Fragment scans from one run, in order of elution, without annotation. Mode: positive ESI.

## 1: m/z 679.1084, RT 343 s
119.0518 (30), 120.0805 (75), 129.1017 (56), 136.0747 (100), 159.0914 (27), 173.1362 (26), 199.1803 (28), 201.1232 (34), 211.0217 (32), 230.0798 (46), 235.1072 (30), 258.1393 (29), 270.1790 (29), 275.1669 (31), 278.1119 (36), 300.1518 (30), 424.1863 (26), 541.3146 (27)

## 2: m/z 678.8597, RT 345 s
110.0711 (27), 120.0814 (57), 129.0999 (50), 136.0754 (100), 155.0795 (26), 187.1100 (19), 198.0866 (21), 205.0978 (21), 219.1234 (24), 229.1144 (27), 267.1477 (19), 317.1832 (29), 383.7087 (21), 393.1379 (41), 487.3391 (21), 489.2072 (23), 572.2338 (20), 622.0162 (23)

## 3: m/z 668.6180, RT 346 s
102.0530 (34), 110.0719 (51), 120.0793 (92), 129.1013 (86), 136.0754 (42), 147.1091 (30), 167.0836 (33), 183.1143 (37), 185.0916 (37), 229.1168 (34), 260.1975 (35), 280.1645 (51), 293.2108 (61), 300.1627 (51), 341.1428 (35), 557.3589 (52), 558.3731 (51), 622.0240 (100)

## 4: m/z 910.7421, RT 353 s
101.0687 (32), 110.0709 (33), 120.0801 (50), 129.1019 (100), 136.0752 (49), 155.1185 (25), 171.1136 (22), 173.0913 (29), 173.1283 (84), 174.1295 (25), 201.1219 (50), 203.1237 (25), 231.0604 (21), 235.1062 (22), 302.1337 (22), 315.1324 (25), 362.0975 (27), 378.1320 (24)

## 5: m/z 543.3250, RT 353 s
120.0789 (19), 129.0981 (10), 147.1153 (8), 159.1209 (10), 170.0621 (9), 184.0692 (11), 195.0959 (9), 196.0606 (6), 198.1423 (8), 213.0910 (7), 261.1603 (9), 438.1267 (7), 445.2269 (12), 454.2439 (8), 525.3183 (8), 527.2816 (7), 541.3093 (9), 543.3265 (100)

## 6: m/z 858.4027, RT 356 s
110.0714 (68), 120.0794 (78), 129.1020 (95), 136.0754 (92), 173.1268 (61), 183.1485 (51), 187.0695 (30), 201.1225 (42), 215.1394 (34), 223.1082 (46), 226.1236 (39), 229.1545 (100), 256.1663 (29), 294.1794 (36), 328.1132 (37), 441.2495 (28), 512.2834 (31), 599.3019 (30)

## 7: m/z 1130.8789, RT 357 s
110.0713 (40), 114.0556 (33), 120.0797 (37), 129.1030 (46), 229.0832 (82), 240.1006 (29), 244.0895 (91), 245.0943 (29), 246.1086 (63), 357.1411 (100), 358.1426 (41), 470.2274 (74), 471.2414 (37), 553.2642 (31), 571.2690 (34), 1125.5486 (30), 1127.4913 (38), 1130.8756 (79)

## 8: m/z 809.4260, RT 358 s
110.0697 (63), 120.0793 (44), 129.1021 (100), 136.0735 (86), 159.0865 (29), 171.1137 (26), 173.1269 (37), 183.1482 (38), 185.1078 (25), 185.1279 (29), 200.1369 (33), 212.1019 (31), 213.1620 (38), 229.1169 (26), 251.1058 (28), 285.1400 (25), 412.2126 (32), 643.3135 (26)

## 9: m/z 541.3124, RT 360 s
159.0943 (9), 184.0713 (9), 211.9941 (6), 213.0923 (6), 299.2020 (7), 349.1600 (7), 355.2624 (7), 401.1806 (6), 409.2096 (8), 443.3031 (7), 461.3119 (7), 501.3339 (8), 522.3047 (8), 532.8101 (11), 534.2291 (7), 539.2825 (10), 539.3513 (8), 541.3086 (100)

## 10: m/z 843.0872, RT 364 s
110.0717 (54), 120.0803 (46), 129.1009 (100), 159.0931 (53), 183.1482 (41), 186.1234 (44), 191.0826 (35), 201.1212 (34), 209.0917 (35), 211.1438 (39), 223.1063 (45), 227.1744 (39), 298.1711 (32), 302.1515 (37), 314.1320 (32), 355.2622 (31), 431.2711 (33), 482.2736 (31)

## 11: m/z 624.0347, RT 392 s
477.9868 (5), 540.0040 (13), 558.0149 (5), 622.0285 (100)

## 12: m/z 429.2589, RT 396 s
116.0362 (7), 119.0840 (13), 151.1093 (8), 159.1154 (8), 161.1260 (11), 163.1443 (9), 173.1302 (10), 179.1395 (10), 185.1307 (9), 187.1388 (12), 212.1622 (8), 213.1631 (9), 245.1487 (11), 249.1472 (8), 413.2986 (9), 427.2029 (8), 427.2442 (10), 429.2592 (100)

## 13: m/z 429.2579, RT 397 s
107.0478 (8), 114.0625 (13), 121.0985 (12), 123.0532 (9), 123.0797 (9), 131.0794 (12), 135.1175 (13), 148.1175 (15), 159.1156 (15), 249.1847 (11), 268.1437 (9), 331.2224 (13), 355.2658 (15), 366.2401 (8), 373.1626 (14), 413.3002 (11), 427.2654 (11), 429.2582 (100)

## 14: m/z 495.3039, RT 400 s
105.0719 (14), 121.0611 (13), 161.1302 (12), 208.0657 (19), 211.1574 (12), 213.1600 (10), 233.0582 (13), 264.1920 (13), 321.0413 (11), 323.1514 (11), 355.2724 (11), 356.2615 (11), 380.2233 (10), 413.2007 (11), 447.2579 (11), 465.2541 (15), 479.2730 (12), 495.3060 (100)

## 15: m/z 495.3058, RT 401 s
107.0863 (15), 109.1009 (20), 135.1135 (27), 144.0690 (16), 147.1176 (19), 149.0940 (16), 151.0742 (21), 159.1178 (20), 208.0657 (15), 209.1523 (18), 225.1660 (17), 275.1851 (14), 277.0427 (19), 337.2472 (31), 447.2487 (17), 461.2268 (15), 476.2902 (18), 495.3075 (100)

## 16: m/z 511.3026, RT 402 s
123.1210 (9), 157.0994 (7), 159.1073 (8), 165.0884 (8), 175.1502 (9), 185.0422 (9), 199.1499 (8), 211.0650 (7), 213.1585 (9), 215.1345 (7), 333.2052 (8), 347.2536 (8), 370.2377 (8), 413.2627 (40), 414.2649 (11), 463.2405 (10), 509.3172 (26), 511.3002 (100)

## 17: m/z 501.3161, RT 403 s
119.0858 (50), 133.1003 (70), 145.0970 (37), 159.1165 (67), 161.1329 (54), 173.1317 (100), 175.1477 (55), 191.1422 (42), 199.1482 (41), 211.1444 (46), 221.1511 (38), 231.1380 (40), 339.2641 (42), 464.2789 (55), 465.2883 (42), 498.3316 (41), 499.3071 (37), 501.3159 (50)

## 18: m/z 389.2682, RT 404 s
107.0838 (38), 131.0836 (46), 133.1009 (47), 135.1169 (45), 147.1151 (69), 157.1026 (76), 159.1168 (95), 161.1308 (48), 173.1323 (39), 189.1263 (44), 209.1346 (54), 213.1626 (43), 225.1624 (61), 259.1642 (45), 353.2460 (83), 355.2601 (100), 371.2582 (74), 389.2704 (58)

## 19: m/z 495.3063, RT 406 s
131.0841 (5), 133.1015 (4), 147.1170 (4), 149.0953 (5), 149.1351 (4), 159.1173 (6), 177.1286 (4), 189.1268 (7), 203.1772 (5), 215.1753 (5), 271.1750 (5), 276.1628 (4), 291.2008 (4), 355.2657 (4), 437.3115 (7), 475.2362 (4), 493.3315 (4), 495.3064 (100)

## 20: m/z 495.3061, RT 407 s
119.0829 (9), 145.1002 (6), 147.1174 (8), 157.1042 (6), 163.1490 (5), 177.1654 (5), 178.0600 (5), 187.1493 (10), 219.1326 (5), 229.1633 (6), 285.1298 (5), 301.1711 (5), 320.2246 (7), 411.2131 (5), 431.1437 (6), 465.2526 (11), 476.2819 (6), 495.3063 (100)

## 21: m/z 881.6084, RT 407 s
110.0718 (19), 120.0795 (14), 129.1013 (35), 136.0748 (25), 159.0922 (16), 169.1350 (13), 173.1293 (12), 215.1422 (14), 231.1694 (11), 353.2431 (12), 355.2619 (65), 356.2647 (15), 371.2587 (19), 373.2726 (100), 374.2752 (23), 455.3124 (16), 473.3234 (23), 474.3271 (13)

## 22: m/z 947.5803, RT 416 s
120.0804 (10), 129.1005 (12), 136.0748 (9), 201.1221 (8), 206.1611 (6), 227.1007 (6), 229.1171 (9), 355.2622 (7), 423.3604 (11), 424.3627 (8), 431.2751 (25), 432.2815 (11), 437.2992 (7), 441.3701 (9), 442.3711 (12), 539.2961 (100), 540.3025 (34), 541.2980 (8)

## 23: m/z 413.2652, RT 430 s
107.0845 (14), 114.0617 (14), 133.1016 (13), 145.1028 (20), 147.1140 (15), 157.0956 (12), 161.1308 (24), 163.1485 (16), 175.1458 (21), 183.1225 (12), 213.1621 (13), 247.1682 (18), 256.2213 (13), 303.2310 (13), 313.2015 (13), 357.2800 (31), 397.3147 (21), 413.2644 (100)

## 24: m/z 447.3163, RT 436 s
95.0849 (7), 105.0618 (6), 107.0808 (7), 134.0985 (7), 136.0718 (7), 183.1133 (8), 187.1408 (9), 203.1771 (7), 253.1909 (9), 271.2072 (17), 287.1915 (6), 289.2149 (13), 290.2132 (8), 297.1949 (6), 394.2870 (7), 411.2831 (8), 429.3115 (8), 447.3185 (100)

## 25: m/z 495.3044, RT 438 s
109.0952 (11), 121.0952 (8), 137.1337 (8), 149.0952 (19), 151.0734 (12), 161.1287 (10), 175.1493 (10), 191.1132 (9), 215.1427 (10), 255.2059 (9), 267.1553 (8), 287.2509 (9), 354.1874 (9), 397.2328 (10), 411.2292 (9), 449.2695 (11), 462.2721 (9), 495.3051 (100)

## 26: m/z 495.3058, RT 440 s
105.0740 (13), 145.1042 (12), 149.0921 (20), 177.1630 (13), 196.0890 (15), 255.1759 (12), 345.1331 (13), 379.2358 (13), 396.2315 (16), 401.2333 (13), 413.2293 (18), 419.1776 (12), 431.2408 (12), 449.2516 (13), 467.2582 (14), 476.4225 (12), 493.2527 (11), 495.3042 (100)

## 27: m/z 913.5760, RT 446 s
413.2655 (100), 414.2692 (25), 415.2754 (5), 523.3007 (11), 524.3087 (4)

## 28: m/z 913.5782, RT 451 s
120.0798 (6), 136.0746 (9), 159.0907 (5), 411.2523 (7), 413.2663 (100), 414.2697 (24), 415.2744 (7), 523.3012 (12), 525.3133 (5)

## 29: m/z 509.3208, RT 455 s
107.0859 (20), 123.0599 (16), 155.0839 (28), 157.0955 (21), 168.0953 (15), 175.1055 (19), 184.0725 (35), 233.1570 (26), 312.2299 (16), 371.1996 (15), 429.2376 (19), 435.3255 (26), 449.2651 (18), 479.6540 (18), 493.2701 (17), 501.2763 (21), 507.2667 (16), 509.3180 (100)

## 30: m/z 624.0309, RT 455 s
540.0044 (12), 558.0173 (4), 622.0287 (100)

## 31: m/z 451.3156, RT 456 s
128.1137 (12), 149.1299 (18), 157.1031 (11), 159.1136 (27), 161.1316 (26), 163.1460 (16), 173.1346 (15), 199.1454 (15), 243.1688 (14), 253.1118 (12), 271.2015 (17), 287.2017 (14), 289.2134 (11), 290.1557 (11), 341.2252 (12), 413.2643 (100), 417.2468 (21), 447.2327 (12)

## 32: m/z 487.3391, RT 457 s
119.0836 (48), 120.9648 (50), 135.1154 (40), 145.0999 (44), 149.1318 (51), 159.1163 (68), 161.1323 (40), 171.1150 (86), 175.1464 (53), 184.0713 (62), 187.1486 (77), 199.1462 (100), 219.1391 (54), 395.3336 (39), 411.2859 (39), 421.3027 (46), 451.3137 (48), 469.3265 (54)

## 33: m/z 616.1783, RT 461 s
120.0756 (10), 148.0061 (13), 184.0716 (9), 265.1766 (10), 323.1409 (9), 379.0835 (13), 509.3244 (9), 557.1638 (35), 558.1602 (17), 563.2803 (10), 567.1626 (9), 572.2454 (9), 573.2947 (12), 575.2799 (9), 591.3041 (16), 599.3777 (9), 614.3422 (13), 616.1766 (100)

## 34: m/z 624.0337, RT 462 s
477.9869 (5), 540.0059 (14), 558.0151 (5), 622.0282 (100)

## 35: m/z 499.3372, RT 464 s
105.0711 (13), 133.1008 (25), 145.1006 (11), 149.0936 (13), 173.1349 (12), 175.1453 (11), 181.0866 (11), 187.1471 (18), 205.1610 (11), 219.1684 (19), 391.3018 (17), 409.3064 (15), 413.2641 (14), 421.3055 (14), 437.3041 (11), 467.3111 (11), 497.3303 (30), 499.3346 (100)

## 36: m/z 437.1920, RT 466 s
121.0984 (4), 141.0686 (4), 145.1042 (6), 158.1123 (5), 159.1142 (5), 161.1487 (5), 183.1157 (6), 187.1463 (7), 187.9476 (4), 201.1587 (10), 203.0397 (4), 223.1011 (6), 235.1534 (4), 328.1401 (4), 355.2669 (5), 359.1940 (4), 371.2543 (5), 437.1934 (100)

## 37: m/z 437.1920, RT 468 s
105.0720 (8), 107.0835 (12), 123.1152 (7), 135.1151 (5), 137.0615 (5), 147.1112 (9), 159.1160 (8), 161.1330 (9), 163.0758 (5), 175.1492 (5), 187.1491 (16), 204.1429 (6), 207.1425 (7), 265.1718 (6), 303.1203 (7), 328.1834 (7), 395.2481 (7), 437.1923 (100)

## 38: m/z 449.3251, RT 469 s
119.0831 (24), 133.0980 (22), 147.1178 (44), 161.0948 (23), 175.1111 (21), 187.1463 (22), 253.1907 (84), 271.2027 (59), 272.2070 (23), 289.2159 (100), 290.2250 (37), 313.0075 (21), 357.2754 (22), 358.0747 (21), 373.2657 (24), 431.3082 (22), 432.3130 (22), 447.3081 (22)

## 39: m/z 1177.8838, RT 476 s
339.2677 (6), 357.2805 (100), 358.2826 (27), 375.2896 (17), 376.2922 (4), 785.5920 (14), 786.5949 (7)

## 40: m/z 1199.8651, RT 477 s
415.2831 (100), 416.2857 (22), 433.2924 (8), 807.5728 (15), 808.5736 (8)

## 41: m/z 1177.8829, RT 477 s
339.2682 (5), 357.2804 (100), 358.2826 (24), 375.2899 (15), 785.5912 (10), 786.5937 (6)

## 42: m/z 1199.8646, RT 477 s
415.2828 (100), 416.2849 (24), 433.2922 (8), 807.5723 (17), 808.5727 (9)

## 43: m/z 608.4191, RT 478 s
161.1295 (4), 215.1789 (6), 221.1524 (6), 243.2091 (5), 247.1700 (6), 275.1986 (4), 339.2699 (6), 357.2784 (100), 358.2821 (26), 395.2228 (5), 413.2363 (13), 429.2304 (10), 431.2466 (43), 432.2504 (13), 447.2423 (8), 449.2571 (44), 450.2600 (10), 467.2657 (9)

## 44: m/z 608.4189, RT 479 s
177.1634 (4), 215.1789 (6), 247.1680 (6), 261.1859 (5), 275.1980 (5), 339.2668 (7), 357.2781 (100), 358.2820 (28), 359.2857 (6), 412.2716 (6), 413.2344 (12), 429.2325 (10), 431.2458 (48), 432.2498 (12), 447.2411 (10), 449.2564 (44), 450.2603 (13), 467.2685 (11)

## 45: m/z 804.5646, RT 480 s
357.2779 (24), 358.2811 (6), 413.2653 (29), 414.2696 (7), 415.2819 (100), 416.2847 (14), 433.2915 (10), 608.4198 (6), 608.9179 (5)

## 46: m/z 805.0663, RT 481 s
357.2780 (11), 413.2656 (26), 414.2692 (7), 415.2817 (100), 416.2845 (15), 433.2911 (11), 608.4188 (5)

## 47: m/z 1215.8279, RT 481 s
168.0645 (5), 204.0857 (5), 431.2513 (10), 821.5146 (8), 822.5305 (7), 823.5385 (100), 824.5411 (49), 825.5419 (15), 826.5554 (4)

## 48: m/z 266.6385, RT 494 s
104.1044 (15), 112.9906 (41), 118.9184 (32), 125.0007 (16), 130.0275 (15), 131.0004 (25), 136.9300 (49), 154.9408 (27), 156.8948 (15), 158.0473 (12), 162.9457 (51), 165.0744 (14), 180.9540 (49), 184.0723 (100), 210.9700 (15), 228.9882 (17), 240.0990 (14), 243.2082 (12)

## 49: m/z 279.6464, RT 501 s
104.1061 (13), 105.0708 (12), 110.9745 (12), 118.9192 (30), 121.0207 (18), 125.0009 (67), 130.0252 (21), 135.9191 (17), 136.9301 (27), 154.9409 (26), 162.9464 (39), 163.9477 (11), 166.0623 (26), 180.9576 (25), 181.0263 (21), 184.0737 (100), 210.9678 (14), 240.0977 (39)

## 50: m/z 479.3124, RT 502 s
95.0847 (3), 104.1059 (16), 124.9968 (8), 149.0936 (4), 184.0729 (63), 185.0705 (4), 185.1362 (3), 299.2584 (4), 337.2727 (12), 338.2784 (3), 464.3050 (6), 479.3114 (100)

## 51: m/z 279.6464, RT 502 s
97.9659 (16), 98.9831 (15), 104.1058 (38), 110.9756 (21), 112.9900 (15), 118.9162 (28), 119.0184 (16), 124.9999 (70), 136.9305 (34), 153.0280 (20), 154.9371 (22), 162.9458 (50), 166.0604 (31), 179.0829 (18), 180.9550 (51), 184.0732 (100), 198.9671 (29), 240.0965 (38)

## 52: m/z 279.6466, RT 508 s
104.1058 (35), 112.9895 (33), 118.9187 (23), 124.9995 (24), 135.9209 (8), 136.9305 (51), 154.9409 (16), 162.9464 (53), 163.9549 (7), 166.0627 (12), 180.9575 (35), 181.0262 (6), 184.0729 (100), 185.0734 (15), 192.9568 (19), 198.9669 (10), 210.9684 (11), 240.0974 (14)

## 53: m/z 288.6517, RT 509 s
104.1052 (18), 118.9182 (15), 124.9984 (38), 133.0986 (19), 136.9294 (26), 154.9387 (19), 166.0583 (21), 181.0261 (24), 184.0723 (100), 196.9287 (19), 209.9321 (15), 237.9902 (22), 239.9926 (18), 240.0989 (24), 252.9533 (21), 256.0039 (27), 259.0045 (14), 280.1411 (14)

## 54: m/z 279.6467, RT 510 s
104.1060 (44), 112.9893 (46), 118.9186 (23), 124.9985 (47), 130.9982 (15), 135.9230 (12), 136.9292 (41), 139.0320 (13), 154.9405 (13), 162.9459 (46), 166.0618 (24), 180.9572 (37), 181.0255 (13), 184.0723 (100), 192.9572 (19), 198.9658 (15), 210.9661 (19), 240.0972 (14)

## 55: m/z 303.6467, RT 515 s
104.1069 (64), 112.9908 (32), 118.9185 (34), 121.1029 (16), 125.0008 (32), 136.9308 (54), 154.9442 (30), 162.9475 (30), 163.0104 (17), 180.9593 (32), 184.0719 (100), 185.0477 (17), 185.0762 (20), 192.9537 (21), 210.9652 (23), 228.9774 (17), 240.1004 (21), 241.1472 (18)

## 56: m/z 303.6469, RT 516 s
104.1075 (31), 105.0676 (13), 112.9894 (29), 118.9192 (23), 119.0830 (14), 124.9991 (25), 129.0730 (13), 136.9314 (33), 162.9476 (45), 180.9573 (18), 181.0245 (17), 184.0729 (100), 192.9576 (24), 198.9686 (28), 210.9699 (13), 228.9817 (15), 250.1610 (21), 265.1047 (13)

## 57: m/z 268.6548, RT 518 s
112.9923 (20), 118.9206 (38), 127.0662 (13), 136.9294 (100), 150.0130 (13), 153.9386 (13), 154.9401 (51), 162.9453 (22), 172.9519 (16), 179.0863 (13), 184.0711 (15), 188.9122 (13), 192.9580 (18), 212.9779 (13), 216.9791 (15), 228.9746 (13), 240.1046 (36), 261.1251 (13)

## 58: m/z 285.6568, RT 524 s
104.1051 (41), 105.1068 (13), 112.9896 (63), 118.9200 (25), 124.9997 (10), 135.9240 (17), 136.9296 (60), 154.9403 (43), 162.9454 (60), 172.9527 (13), 174.9452 (12), 180.9561 (61), 184.0726 (100), 192.9580 (23), 210.9691 (27), 228.9747 (11), 240.0985 (17), 258.0371 (11)

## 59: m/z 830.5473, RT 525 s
104.1059 (21), 459.2462 (50), 460.2504 (14), 518.3209 (100), 519.3247 (28), 520.3261 (6)

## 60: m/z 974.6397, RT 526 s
104.1054 (11), 184.0746 (4), 459.2473 (23), 460.2469 (9), 496.3351 (11), 518.3200 (100), 519.3257 (28), 520.3218 (7)

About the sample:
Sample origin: Mus musculus
Acquired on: maXis
Preparation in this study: Aqueous and organic extraction fractions; LC-MS on a Bruker maXis QTOF.
Extract: aqueous
Data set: Mouse dataset
MassIVE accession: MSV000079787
